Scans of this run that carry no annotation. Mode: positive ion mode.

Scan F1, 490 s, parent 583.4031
Mass:
180.9934; 235.0016; 244.9882; 261.1296; 263.0005; 264.0023; 337.1149; 389.2558; 483.3696; 558.0239; 580.3531; 580.8881; 583.4028
intensity:
6; 8; 4; 2; 9; 6; 3; 3; 2; 4; 4; 3; 100

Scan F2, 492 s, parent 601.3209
Mass:
177.0322; 179.0720; 180.0756; 215.0500; 259.0387; 260.0416; 315.1026; 316.1062; 371.1297; 427.1938; 443.1877; 445.2057; 471.1834; 472.1880; 489.1967; 499.2514; 500.2535; 501.2682; 527.2479; 528.2491; 545.2582; 546.2609; 601.3214
intensity:
2; 11; 1; 1; 15; 2; 35; 5; 1; 2; 4; 2; 9; 2; 1; 9; 3; 4; 15; 4; 16; 5; 100

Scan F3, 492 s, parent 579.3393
Mass:
152.9986; 162.9822; 180.9930; 199.0044; 216.9942; 219.0097; 235.0049; 236.0090; 237.0574; 244.9891; 263.0002; 264.0042; 281.0108; 291.0672; 293.1223; 319.0642; 375.1272; 393.1370; 449.2008
intensity:
8; 7; 43; 9; 9; 8; 33; 3; 8; 19; 100; 9; 4; 4; 4; 14; 6; 5; 7

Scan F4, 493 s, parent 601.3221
Mass:
177.0322; 179.0715; 180.0749; 213.0325; 215.0485; 241.0284; 259.0391; 315.1024; 316.1055; 397.1080; 415.1222; 425.1765; 427.1919; 443.1884; 445.2021; 471.1833; 472.1857; 499.2506; 500.2543; 501.2677; 527.2480; 528.2515; 545.2583; 546.2621; 601.3213
intensity:
3; 12; 1; 1; 1; 1; 16; 39; 6; 1; 1; 1; 2; 4; 2; 9; 2; 11; 3; 5; 17; 4; 16; 5; 100

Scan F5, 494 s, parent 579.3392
Mass:
152.9978; 162.9827; 180.9931; 199.0040; 216.9934; 219.0095; 235.0044; 237.0565; 244.9884; 262.9999; 264.0023; 281.0105; 291.0695; 293.1202; 319.0632; 337.0740; 375.1272; 393.1384; 449.2026
intensity:
7; 7; 44; 9; 6; 8; 36; 8; 18; 100; 10; 5; 4; 4; 13; 3; 5; 5; 6

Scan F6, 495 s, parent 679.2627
Mass:
337.1110; 338.1132; 365.1425; 366.1443; 367.1508; 525.1844; 581.2515; 582.2510; 637.3151; 638.3149
intensity:
48; 10; 100; 24; 4; 3; 15; 4; 15; 4

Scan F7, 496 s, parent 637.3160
Mass:
147.1197; 239.0522; 325.2053; 337.0305; 337.1106; 338.0337; 393.0930; 394.0956; 469.1252; 525.1895; 526.1921; 581.2532; 582.2571; 583.2596; 637.3160
intensity:
8; 4; 5; 26; 3; 3; 38; 6; 7; 34; 9; 100; 34; 6; 37

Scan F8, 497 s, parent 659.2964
Mass:
337.1082; 581.2554; 639.4077; 657.4678; 659.2952
intensity:
5; 6; 4; 27; 100

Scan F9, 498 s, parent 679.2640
Mass:
337.1115; 338.1158; 365.1425; 366.1451; 393.0948; 581.2546; 582.2558; 637.3166; 638.3207; 676.4841; 677.4580
intensity:
42; 8; 100; 20; 3; 14; 4; 8; 5; 5; 4

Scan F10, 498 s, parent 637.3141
Mass:
147.1208; 295.1141; 325.2025; 337.0298; 337.1078; 338.0326; 393.0925; 394.0964; 469.1319; 525.1882; 526.1914; 581.2513; 582.2565; 583.2571; 634.4649; 635.4426; 637.3137
intensity:
7; 4; 13; 28; 9; 3; 42; 9; 3; 38; 10; 100; 28; 6; 5; 4; 39

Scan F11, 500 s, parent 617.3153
Mass:
179.0711; 259.0392; 269.1404; 275.0335; 289.9464; 291.9451; 315.1031; 316.1050; 317.1768; 331.0934; 331.9550; 351.9674; 389.1768; 393.9758; 413.9858; 415.9756; 455.9936; 457.9933; 475.9992; 477.9970; 540.0152; 543.2451; 558.0260; 561.2585; 613.9268; 614.4351; 615.4446; 617.3173
intensity:
7; 7; 18; 5; 7; 5; 19; 4; 4; 6; 7; 8; 9; 16; 15; 14; 20; 5; 21; 31; 100; 5; 33; 7; 5; 6; 9; 94

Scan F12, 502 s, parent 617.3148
Mass:
125.9957; 179.0703; 259.0389; 269.1390; 275.0354; 289.9516; 315.1011; 331.1002; 331.9587; 333.1114; 351.9628; 371.9778; 373.9774; 389.1758; 393.9748; 413.9834; 415.9804; 455.9940; 457.9931; 476.0040; 477.9947; 540.0134; 543.2458; 558.0249; 561.2513; 614.4317; 615.4384; 617.3148
intensity:
5; 10; 13; 15; 6; 5; 26; 6; 11; 5; 7; 4; 5; 18; 21; 11; 14; 17; 7; 22; 28; 100; 9; 34; 11; 5; 9; 94

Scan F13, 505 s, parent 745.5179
Mass:
310.2831; 337.1078; 365.1363; 742.5129; 743.4551; 743.5179; 745.5181
intensity:
2; 1; 1; 1; 1; 2; 100

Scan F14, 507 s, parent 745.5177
Mass:
337.1103; 365.1394; 742.5159; 743.4394; 743.5079; 745.5176
intensity:
2; 2; 2; 2; 5; 100

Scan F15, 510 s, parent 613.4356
Mass:
145.1060; 317.1797; 318.1803; 611.4144; 611.9202; 613.4376
intensity:
1; 3; 1; 14; 14; 100

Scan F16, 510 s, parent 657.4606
Mass:
337.1087; 655.4055; 655.4601; 657.4639
intensity:
3; 3; 4; 100

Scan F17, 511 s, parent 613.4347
Mass:
315.1009; 317.1781; 610.3554; 610.4178; 610.9176; 611.4128; 611.9140; 613.4380
intensity:
2; 5; 2; 2; 3; 29; 11; 100

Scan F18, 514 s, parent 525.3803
Mass:
211.0967; 313.2791; 522.6037; 523.3624; 523.6252; 525.3835
intensity:
4; 7; 11; 42; 5; 100

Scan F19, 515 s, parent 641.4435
Mass:
133.0887; 189.1163; 305.1617; 325.2045; 337.1085; 338.1118; 389.2596; 638.4818; 639.4166; 639.4432; 641.4423
intensity:
1; 1; 1; 7; 4; 1; 1; 1; 2; 2; 100

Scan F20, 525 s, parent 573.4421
Mass:
149.0611; 237.0097; 261.1176; 337.1061; 365.1403; 571.4119; 573.4396
intensity:
4; 4; 4; 14; 8; 9; 100

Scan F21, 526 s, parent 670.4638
Mass:
117.0960; 175.1381; 186.1252; 325.2079; 337.1013; 365.1419; 366.1521; 505.3413; 563.3879; 667.4122; 667.5222; 668.4110; 668.4474; 668.5213; 670.4648
intensity:
2; 1; 1; 1; 1; 3; 1; 2; 1; 4; 4; 1; 2; 3; 100

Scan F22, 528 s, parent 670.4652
Mass:
117.0928; 157.0949; 365.1383; 389.2502; 407.2120; 429.2785; 447.2960; 505.3452; 621.4297; 667.4203; 667.5153; 668.4161; 668.5289; 670.4638
intensity:
1; 1; 2; 1; 2; 1; 1; 1; 1; 2; 3; 1; 1; 100

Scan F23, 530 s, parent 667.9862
Mass:
157.1066; 175.1399; 186.1290; 233.1753; 325.2029; 365.1454; 407.2100; 563.3869; 617.3290; 664.4748; 665.4428; 665.4986
intensity:
43; 51; 71; 36; 86; 78; 55; 43; 49; 64; 89; 100

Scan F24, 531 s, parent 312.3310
Mass:
88.0757; 105.0353; 149.0623; 150.0657; 312.3316
intensity:
8; 25; 66; 5; 100

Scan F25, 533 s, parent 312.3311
Mass:
105.0355; 116.9723; 118.9680; 133.1059; 135.0843; 139.9918; 141.9843; 149.0611; 150.0643; 312.3299
intensity:
30; 8; 10; 5; 14; 5; 5; 100; 5; 92

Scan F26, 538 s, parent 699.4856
Mass:
117.0938; 175.1362; 186.1251; 313.2009; 337.1165; 389.2344; 447.3014; 505.3473; 563.3869; 696.4665; 697.4690; 699.4850
intensity:
1; 2; 1; 1; 1; 1; 2; 1; 1; 1; 2; 100

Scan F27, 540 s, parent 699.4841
Mass:
117.0934; 157.1232; 175.1341; 337.1064; 349.1879; 389.2599; 447.3011; 448.2968; 459.3254; 505.3359; 563.3870; 564.3879; 679.4741; 696.4684; 697.4900; 699.4849
intensity:
2; 1; 1; 1; 1; 1; 1; 1; 1; 1; 1; 1; 1; 1; 1; 100

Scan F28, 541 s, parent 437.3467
Mass:
133.1018; 159.1196; 233.1938; 235.1729; 287.2409; 405.3621; 437.3498
intensity:
24; 16; 18; 21; 56; 14; 100

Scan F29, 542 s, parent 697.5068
Mass:
117.0975; 175.1361; 337.1119; 384.3332; 389.2498; 401.3631; 447.2932; 448.3109; 505.3454; 506.3516; 563.3817; 665.6042; 666.6039; 694.4664; 695.4738
intensity:
11; 19; 12; 49; 15; 34; 19; 16; 28; 15; 17; 29; 12; 100; 35

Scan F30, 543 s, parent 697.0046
Mass:
115.0782; 117.0710; 117.0931; 131.0873; 157.1054; 175.1369; 186.1267; 233.1840; 349.1881; 355.3003; 384.3325; 385.3369; 401.3603; 402.3747; 445.2853; 447.2981; 505.3217; 505.3495; 621.4188; 665.6042; 679.4620; 693.4640; 694.4649; 695.4676
intensity:
6; 6; 8; 6; 7; 7; 8; 6; 6; 11; 100; 6; 71; 7; 7; 9; 6; 8; 6; 41; 8; 35; 35; 11

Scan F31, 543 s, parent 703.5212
Mass:
355.3061; 365.1412; 367.3046; 384.3308; 385.3353; 386.3345; 401.3568; 402.3607; 665.6051; 666.6086; 667.6099; 699.4838; 699.9841; 700.4876; 700.9889; 701.5234
intensity:
10; 17; 4; 100; 23; 5; 51; 16; 27; 16; 4; 5; 61; 46; 15; 14

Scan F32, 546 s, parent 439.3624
Mass:
95.0856; 109.1030; 119.0869; 121.1040; 123.1169; 131.0875; 133.1025; 135.1176; 137.1330; 145.1030; 149.0974; 149.1326; 163.1483; 165.1293; 173.1338; 175.1478; 189.1642; 191.1823; 203.1838; 207.1778; 233.1561; 233.1943; 288.2437; 301.2216; 315.2361; 405.3640; 437.3431; 439.3626
intensity:
2; 3; 3; 4; 3; 3; 3; 6; 5; 2; 5; 3; 3; 2; 3; 2; 4; 4; 3; 3; 4; 4; 2; 5; 2; 4; 3; 100

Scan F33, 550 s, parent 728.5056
Mass:
117.0908; 175.1342; 186.1272; 295.0098; 389.2562; 447.2994; 505.3392; 563.3802; 621.4264; 724.9782; 725.5021; 725.8367; 725.9889; 726.1757; 726.4952; 726.8482; 728.5043
intensity:
1; 1; 1; 1; 2; 1; 2; 2; 1; 3; 14; 13; 2; 8; 4; 1; 100

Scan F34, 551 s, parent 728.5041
Mass:
99.0835; 115.0763; 117.0913; 157.1026; 175.1342; 186.1246; 233.1814; 313.2039; 331.2178; 389.2540; 447.2977; 505.3411; 506.3394; 563.3766; 564.3907; 621.4316; 679.4709; 680.4682; 724.5280; 724.9761; 725.4228; 725.5041; 725.8367; 725.9717; 726.1713; 726.5107; 726.8449; 728.5040
intensity:
1; 1; 1; 1; 3; 1; 1; 1; 1; 2; 2; 2; 1; 1; 1; 1; 1; 1; 1; 2; 1; 7; 8; 1; 7; 4; 1; 100

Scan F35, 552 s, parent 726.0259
Mass:
87.0455; 99.0812; 117.0938; 175.1400; 186.1281; 233.1777; 244.1662; 337.1089; 371.2430; 389.2523; 409.2822; 438.2866; 445.2808; 447.2972; 448.2975; 505.3450; 506.3430; 563.3812; 564.3934; 621.3271; 621.4260; 622.4250; 679.4748; 723.4024; 723.5242; 723.6045; 724.4062; 724.4751
intensity:
15; 15; 33; 24; 35; 16; 15; 27; 15; 46; 14; 15; 17; 53; 18; 18; 16; 41; 17; 16; 43; 19; 42; 100; 23; 28; 63; 39

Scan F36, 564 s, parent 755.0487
Mass:
115.0780; 117.0897; 157.1042; 175.1356; 186.1263; 215.1462; 233.1749; 244.1723; 313.2032; 331.2098; 337.1051; 389.2552; 445.2346; 447.3011; 448.3047; 505.3308; 506.3379; 563.3824; 564.3890; 621.4196; 679.4677; 737.5057; 738.5073; 751.5206; 753.5059
intensity:
46; 43; 45; 49; 37; 62; 46; 30; 37; 38; 26; 80; 28; 53; 25; 100; 37; 60; 30; 58; 98; 46; 22; 25; 28

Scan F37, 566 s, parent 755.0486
Mass:
99.0818; 115.0768; 117.0932; 157.1086; 186.1269; 233.1785; 273.1902; 331.2138; 337.1048; 371.2410; 389.2534; 445.2330; 447.2930; 448.3056; 505.3351; 563.3782; 564.3835; 621.4271; 622.4266; 677.4458; 679.4644; 737.5065; 738.5112; 751.4158; 751.5208; 752.5147; 753.4619; 753.5465
intensity:
39; 41; 52; 43; 57; 45; 19; 21; 32; 39; 72; 20; 100; 34; 68; 61; 23; 38; 23; 22; 78; 23; 30; 27; 26; 28; 21; 38

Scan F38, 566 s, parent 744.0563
Mass:
115.0765; 117.0921; 157.1071; 175.1348; 186.1267; 233.1774; 313.2021; 331.2132; 371.2393; 387.2383; 389.2534; 390.2546; 429.2850; 445.2824; 447.2976; 503.3230; 505.3391; 506.3402; 561.3657; 563.3824; 619.4050; 621.4266; 622.4270; 677.4499; 679.4653; 680.4713; 737.5126; 738.5111
intensity:
78; 83; 37; 56; 26; 45; 32; 27; 21; 37; 90; 19; 26; 40; 100; 25; 99; 23; 18; 89; 24; 53; 20; 21; 56; 32; 40; 19

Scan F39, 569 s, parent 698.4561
Mass:
337.1088; 384.3327; 401.3596; 666.6082; 675.9559; 698.4589
intensity:
7; 5; 5; 5; 5; 100

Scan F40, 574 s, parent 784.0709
Mass:
117.0925; 118.1005; 157.1096; 175.1354; 186.1270; 215.1461; 233.1762; 291.2096; 337.1098; 389.2549; 390.2574; 447.2993; 448.2950; 505.3402; 506.3433; 563.3782; 564.3884; 621.4211; 622.4229; 679.4091; 679.4648; 735.5085; 737.5132; 781.6151
intensity:
88; 29; 50; 65; 47; 62; 25; 21; 37; 55; 33; 100; 27; 89; 23; 61; 34; 72; 23; 26; 43; 22; 57; 32

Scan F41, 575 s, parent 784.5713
Mass:
99.0818; 108.0851; 115.0744; 117.0904; 157.1080; 175.1333; 186.1241; 215.1486; 302.2102; 313.2092; 332.2064; 371.2440; 389.2560; 390.2596; 447.3026; 448.3037; 505.3383; 506.3418; 561.3658; 563.3775; 564.3901; 621.4211; 622.4263; 679.4658; 725.4996; 725.8461; 726.5057; 737.5129
intensity:
28; 20; 21; 61; 26; 98; 55; 48; 19; 29; 19; 19; 85; 23; 64; 29; 100; 21; 31; 99; 21; 81; 35; 79; 21; 34; 26; 45

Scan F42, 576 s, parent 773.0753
Mass:
99.0802; 108.0868; 115.0754; 117.0923; 157.1044; 157.1247; 175.1348; 186.1259; 215.1460; 233.1773; 313.1987; 331.2136; 389.2552; 445.2807; 447.2971; 448.3015; 503.3250; 505.3391; 506.3417; 561.3609; 563.3817; 564.3823; 621.4213; 622.4257; 679.4673; 680.4717; 737.5100; 738.5142
intensity:
14; 14; 22; 88; 47; 25; 72; 30; 16; 28; 25; 37; 100; 19; 90; 23; 23; 90; 22; 16; 94; 24; 60; 24; 63; 21; 60; 19

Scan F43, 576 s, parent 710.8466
Mass:
99.0782; 108.0884; 117.0919; 175.1351; 233.1773; 337.1102; 338.1068; 365.1382; 366.1454; 367.1466; 447.3073; 505.3320; 563.3761; 679.4630; 707.4878
intensity:
5; 13; 9; 5; 7; 12; 5; 100; 43; 9; 7; 5; 6; 7; 9

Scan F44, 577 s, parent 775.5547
Mass:
99.0818; 115.0759; 117.0922; 157.1046; 157.1225; 175.1354; 186.1253; 233.1770; 313.2010; 331.2116; 371.2438; 387.2394; 389.2555; 445.2819; 447.2971; 448.3010; 503.3246; 505.3367; 506.3430; 561.3638; 563.3812; 564.3827; 621.4241; 622.4282; 677.4474; 679.4634; 737.5078; 738.5108
intensity:
20; 33; 65; 25; 20; 63; 33; 35; 24; 32; 19; 22; 65; 19; 100; 19; 23; 73; 19; 22; 72; 24; 73; 26; 16; 58; 49; 14

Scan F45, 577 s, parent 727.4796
Mass:
87.0454; 108.0852; 115.0774; 117.0936; 157.1242; 166.1295; 175.1343; 177.1248; 233.1754; 380.2460; 447.2956; 563.3762; 704.4687; 704.9769; 705.9808; 724.5048; 725.4963; 725.8387; 727.4747
intensity:
11; 4; 5; 7; 5; 4; 8; 4; 4; 4; 6; 5; 6; 5; 4; 4; 43; 44; 100

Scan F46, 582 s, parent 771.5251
Mass:
99.0813; 115.0758; 117.0919; 157.1046; 175.1343; 186.1284; 215.1504; 233.1789; 255.1581; 313.1963; 329.1962; 331.2076; 387.2421; 389.2543; 445.2808; 447.2980; 448.3072; 503.3221; 505.3359; 506.3456; 563.3832; 619.4109; 621.4246; 679.4657; 735.4993; 737.5056; 738.5150; 771.5243
intensity:
4; 14; 7; 4; 10; 5; 3; 5; 4; 6; 5; 3; 5; 11; 5; 16; 4; 4; 10; 6; 14; 3; 11; 11; 3; 4; 3; 100

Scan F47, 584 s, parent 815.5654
Mass:
87.0455; 117.0918; 157.1053; 157.1264; 159.1408; 186.1243; 337.1052; 389.2592; 447.2935; 505.3360; 563.3764; 737.5023; 815.5673
intensity:
1; 2; 3; 1; 1; 1; 3; 3; 1; 2; 2; 3; 100

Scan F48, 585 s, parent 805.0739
Mass:
99.0815; 115.0756; 117.0923; 157.1055; 157.1241; 175.1339; 186.1265; 215.1465; 233.1775; 291.2220; 331.2134; 371.2417; 389.2554; 390.2567; 445.2868; 447.2949; 448.3034; 503.3201; 505.3385; 563.3807; 564.3856; 619.4078; 621.4224; 679.4673; 680.4658; 737.5042; 795.5505; 796.5465
intensity:
24; 19; 75; 27; 26; 51; 51; 17; 21; 20; 33; 17; 86; 19; 17; 100; 22; 21; 71; 75; 17; 17; 64; 51; 18; 55; 38; 17

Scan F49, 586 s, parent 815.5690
Mass:
115.0773; 117.0947; 157.1043; 157.1312; 175.1356; 186.1258; 215.1444; 233.1749; 244.1664; 331.2092; 337.1094; 338.1153; 389.2529; 445.2764; 447.2997; 505.3381; 506.3391; 563.3780; 621.4221; 679.4559; 680.4695; 737.5090; 795.5551; 796.5488; 815.5659
intensity:
1; 1; 1; 1; 1; 2; 1; 1; 1; 1; 1; 1; 2; 1; 1; 2; 1; 2; 2; 1; 1; 1; 1; 1; 100

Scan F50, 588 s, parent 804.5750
Mass:
115.0759; 117.0921; 157.1036; 157.1246; 175.1346; 186.1257; 233.1761; 313.2028; 331.2101; 371.2443; 387.2390; 389.2546; 445.2795; 447.2955; 448.3015; 503.3249; 505.3374; 506.3416; 563.3798; 564.3845; 621.4244; 622.4240; 679.4645; 680.4636; 737.5086; 738.5131; 795.5475; 796.5551
intensity:
46; 79; 25; 27; 60; 45; 30; 22; 25; 34; 21; 77; 21; 100; 20; 25; 99; 34; 86; 25; 75; 27; 66; 22; 62; 21; 33; 20

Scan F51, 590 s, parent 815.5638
Mass:
99.0824; 117.0922; 157.1029; 175.1341; 186.1240; 215.1431; 233.1784; 302.2083; 331.2124; 387.2400; 389.2578; 390.2601; 447.2995; 505.3392; 563.3831; 564.3925; 621.4232; 622.4241; 679.4779; 680.4650; 737.5076; 795.5557; 812.5717; 813.5688; 814.0361; 815.5665
intensity:
1; 1; 1; 1; 1; 1; 1; 1; 1; 1; 1; 1; 1; 1; 1; 1; 1; 1; 2; 1; 2; 1; 1; 1; 1; 100

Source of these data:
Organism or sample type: Homo sapiens
MS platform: maXis
Preparation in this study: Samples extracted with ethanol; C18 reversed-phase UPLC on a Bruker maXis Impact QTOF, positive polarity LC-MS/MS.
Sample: method: C18 RP-UPLC maXis Impact positive mode; material: skin swab; clinical group: healthy late preterm infant
Tags: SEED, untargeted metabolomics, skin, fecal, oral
